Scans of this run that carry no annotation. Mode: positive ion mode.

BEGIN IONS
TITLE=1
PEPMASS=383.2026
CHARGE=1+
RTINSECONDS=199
80.025 9
95.050 8
99.046 10
101.061 5
109.066 4
111.082 8
117.092 4
123.042 100
123.081 8
135.082 5
137.060 4
151.113 4
153.092 5
167.068 19
225.111 6
251.130 19
352.134 4
365.199 5
END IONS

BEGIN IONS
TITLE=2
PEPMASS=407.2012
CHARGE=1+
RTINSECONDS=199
83.051 4
107.051 5
107.087 4
123.044 3
123.082 4
125.098 6
167.070 4
187.114 5
213.114 4
231.126 3
233.118 5
251.125 100
252.129 14
265.140 6
293.135 17
309.172 4
373.191 4
389.192 10
END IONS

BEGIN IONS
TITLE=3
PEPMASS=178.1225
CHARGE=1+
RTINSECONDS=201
88.023 1
91.056 16
95.051 1
97.992 2
105.071 3
116.003 1
119.051 46
119.087 1
120.054 5
121.067 3
133.067 3
133.103 4
137.061 2
147.046 13
151.077 1
155.977 2
161.060 5
178.125 100
END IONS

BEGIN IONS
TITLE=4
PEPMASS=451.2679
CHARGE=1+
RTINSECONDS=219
99.046 2
125.097 2
137.061 3
140.070 2
165.091 2
225.113 2
251.125 10
252.133 2
309.166 7
335.182 56
336.186 12
349.198 4
375.220 2
377.193 8
393.224 23
394.229 6
433.257 5
451.268 100
END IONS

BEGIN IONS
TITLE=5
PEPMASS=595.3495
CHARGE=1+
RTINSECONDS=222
93.071 4
95.050 4
109.102 6
125.097 6
140.070 12
151.076 4
167.070 31
181.052 17
191.072 6
335.186 4
337.202 5
379.210 19
437.258 4
453.252 4
479.271 12
537.310 10
577.343 6
595.345 100
END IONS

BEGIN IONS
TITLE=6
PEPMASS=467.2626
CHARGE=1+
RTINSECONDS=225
95.087 5
99.045 4
107.087 5
123.042 24
125.098 11
137.060 5
140.070 12
145.103 5
165.092 5
167.069 7
207.102 4
233.119 11
251.125 100
252.131 16
265.144 5
293.140 14
309.171 5
351.183 5
END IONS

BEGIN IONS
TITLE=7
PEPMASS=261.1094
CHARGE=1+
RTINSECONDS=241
90.978 14
95.050 2
105.071 2
107.087 5
116.054 3
133.102 4
149.025 10
175.029 4
204.140 2
261.108 100
END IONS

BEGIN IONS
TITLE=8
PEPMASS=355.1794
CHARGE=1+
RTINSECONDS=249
82.991 4
90.977 9
95.087 5
99.045 5
100.022 60
101.026 4
116.017 42
118.032 46
166.956 100
167.109 4
167.961 4
198.001 4
220.937 5
223.018 10
254.060 12
279.080 8
310.123 25
311.131 5
END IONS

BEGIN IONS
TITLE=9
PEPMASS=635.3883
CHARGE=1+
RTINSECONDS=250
81.071 25
83.087 21
93.071 29
95.050 25
121.103 25
125.097 40
140.070 92
141.092 24
167.108 24
189.114 24
227.130 41
251.129 100
309.173 84
319.192 25
349.201 22
419.247 74
535.329 21
617.368 26
END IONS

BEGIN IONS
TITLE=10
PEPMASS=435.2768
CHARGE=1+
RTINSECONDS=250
81.071 1
95.087 1
97.066 1
99.045 2
109.102 1
111.082 1
125.097 3
149.023 13
167.036 2
183.102 1
209.081 1
227.129 1
251.129 1
335.187 1
377.234 1
417.265 2
419.244 1
435.274 100
END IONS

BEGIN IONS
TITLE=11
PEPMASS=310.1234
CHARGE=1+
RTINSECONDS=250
81.070 4
82.990 4
95.086 4
99.081 5
100.022 50
107.086 4
109.101 5
116.017 41
118.032 45
151.112 5
166.956 100
167.959 4
168.954 4
184.966 4
223.019 7
254.061 6
275.200 5
293.216 11
END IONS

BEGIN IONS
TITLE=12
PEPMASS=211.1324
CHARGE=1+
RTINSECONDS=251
81.034 13
81.071 15
83.050 16
83.086 16
93.070 14
95.051 16
95.086 18
99.044 23
105.034 57
107.086 15
109.103 12
111.044 56
133.103 15
135.119 11
149.060 100
153.091 13
193.122 25
211.136 52
END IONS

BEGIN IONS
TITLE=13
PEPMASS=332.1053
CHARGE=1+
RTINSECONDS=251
81.071 3
93.071 4
95.087 4
99.045 4
109.066 4
121.102 4
123.043 5
123.118 4
132.055 4
137.060 23
140.014 92
149.060 41
155.108 4
167.070 21
175.098 4
177.029 100
288.103 3
332.105 61
END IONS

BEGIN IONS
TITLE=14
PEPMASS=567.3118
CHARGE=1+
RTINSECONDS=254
83.050 5
95.050 5
99.045 5
107.087 5
123.043 18
135.081 5
140.070 17
167.070 11
177.056 7
184.075 6
207.103 5
233.118 10
251.125 100
252.132 7
265.145 12
293.136 22
309.168 8
351.182 11
END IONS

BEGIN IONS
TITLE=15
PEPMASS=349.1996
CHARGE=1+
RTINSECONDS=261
81.071 5
93.071 4
95.087 6
99.045 11
107.087 4
109.066 5
123.081 6
125.097 4
133.103 5
151.113 4
161.097 4
165.092 4
175.113 4
205.123 4
251.129 4
287.167 6
333.209 4
349.198 100
END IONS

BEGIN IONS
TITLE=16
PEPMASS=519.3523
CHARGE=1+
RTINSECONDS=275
79.056 28
81.071 26
83.087 14
95.087 19
97.102 72
99.045 12
105.071 12
107.087 32
111.081 11
123.082 12
125.096 100
133.102 11
143.109 35
217.146 47
267.198 14
359.242 65
403.252 33
461.291 12
END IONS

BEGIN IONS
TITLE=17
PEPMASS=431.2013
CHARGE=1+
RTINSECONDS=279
81.035 2
83.050 3
105.071 2
107.086 3
111.044 3
123.082 3
129.056 3
133.065 100
134.068 11
151.077 3
297.133 5
END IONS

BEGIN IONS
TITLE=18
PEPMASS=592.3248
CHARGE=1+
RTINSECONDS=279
95.050 12
95.087 30
97.102 17
107.087 16
123.082 13
125.096 53
140.070 16
189.112 53
227.127 100
229.161 19
245.140 13
281.194 14
377.197 14
387.207 31
415.239 15
511.314 14
557.305 31
592.330 34
END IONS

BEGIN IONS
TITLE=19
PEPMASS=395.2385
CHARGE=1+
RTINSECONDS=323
81.071 19
83.087 11
85.066 11
93.071 11
95.087 23
97.066 9
97.103 13
107.087 12
109.103 15
119.087 10
121.103 11
125.061 12
125.098 13
135.119 14
303.230 23
349.234 100
350.240 26
379.317 9
END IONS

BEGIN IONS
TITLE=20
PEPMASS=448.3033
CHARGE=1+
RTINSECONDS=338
89.060 6
133.088 5
145.065 31
146.068 5
201.127 100
202.130 16
203.143 5
257.190 18
273.148 18
283.132 10
301.143 22
302.146 6
319.153 62
320.157 14
329.210 12
357.205 6
375.216 72
376.219 20
END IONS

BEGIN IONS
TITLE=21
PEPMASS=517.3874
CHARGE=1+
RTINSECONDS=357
85.077 7
85.103 2
89.060 5
97.102 3
109.102 3
112.088 3
125.097 5
151.098 4
189.113 3
227.129 4
298.932 3
347.315 15
348.322 4
369.304 3
392.373 100
393.375 31
483.378 3
514.038 2
END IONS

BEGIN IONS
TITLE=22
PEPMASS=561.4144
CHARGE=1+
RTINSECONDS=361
85.102 2
89.060 20
133.088 10
177.115 4
195.123 10
391.295 2
391.341 54
392.344 16
435.370 6
436.400 100
437.404 36
438.413 5
480.436 5
481.426 7
END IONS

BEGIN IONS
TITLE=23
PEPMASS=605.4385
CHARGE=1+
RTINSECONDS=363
83.087 3
85.077 3
85.102 3
89.060 35
112.088 7
114.103 4
133.086 28
177.114 7
239.153 9
413.330 7
435.367 38
436.372 14
479.392 11
480.427 100
481.430 27
524.451 19
525.454 24
526.466 3
END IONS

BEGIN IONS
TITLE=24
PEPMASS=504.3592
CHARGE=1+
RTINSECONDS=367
81.071 6
85.077 11
112.088 7
114.074 5
151.099 6
235.055 28
291.113 46
347.177 100
348.186 25
385.917 7
403.246 38
404.248 27
432.752 6
459.310 14
460.314 7
END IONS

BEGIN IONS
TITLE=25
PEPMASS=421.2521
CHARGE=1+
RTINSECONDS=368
89.061 9
156.140 4
173.013 4
174.992 8
180.990 18
189.008 11
335.173 22
337.183 19
339.203 12
341.205 4
353.183 10
355.193 26
357.208 100
358.212 29
359.217 14
375.218 56
376.221 19
377.227 14
END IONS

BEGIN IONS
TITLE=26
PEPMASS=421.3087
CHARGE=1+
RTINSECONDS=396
85.077 1
89.061 1
180.991 1
309.185 4
310.193 1
357.215 2
358.217 1
365.247 16
366.251 6
375.220 1
421.309 100
END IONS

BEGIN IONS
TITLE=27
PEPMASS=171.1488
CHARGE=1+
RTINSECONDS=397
83.062 6
83.087 9
85.077 7
89.072 62
91.031 19
98.073 6
100.114 11
111.093 12
112.089 6
124.089 10
126.104 13
128.145 5
130.063 100
132.058 27
146.073 8
150.068 6
154.136 11
171.152 86
END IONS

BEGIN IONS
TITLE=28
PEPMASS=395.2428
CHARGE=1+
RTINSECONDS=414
83.087 5
85.066 5
85.077 6
110.073 8
111.081 5
144.870 5
174.991 6
191.003 5
212.955 5
251.187 5
303.232 9
304.240 5
349.234 45
395.241 100
END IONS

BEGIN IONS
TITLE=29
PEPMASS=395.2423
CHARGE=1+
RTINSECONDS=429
85.077 3
89.061 3
99.093 3
110.072 6
112.088 3
126.103 3
147.120 3
173.012 4
207.239 3
219.848 3
298.772 3
303.232 6
331.181 4
349.196 10
349.234 43
350.245 13
395.241 100
END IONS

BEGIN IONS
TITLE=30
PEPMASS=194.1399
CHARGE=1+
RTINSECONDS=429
83.061 27
85.076 43
95.061 28
97.076 43
109.076 40
110.072 74
111.092 62
112.087 95
124.087 30
136.087 100
138.102 27
149.082 50
150.102 27
151.100 36
152.118 35
153.113 59
177.113 57
194.143 88
END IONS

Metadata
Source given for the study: drinking fountain
Instrument: Q Exactive
Preparation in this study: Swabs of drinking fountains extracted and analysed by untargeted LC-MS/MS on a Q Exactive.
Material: drinking fountain swab
Setting: public drinking fountain
Title: Wide MS Course Human Habitat Group 5
Tags: Metabolomics, Meta-metabolimcs
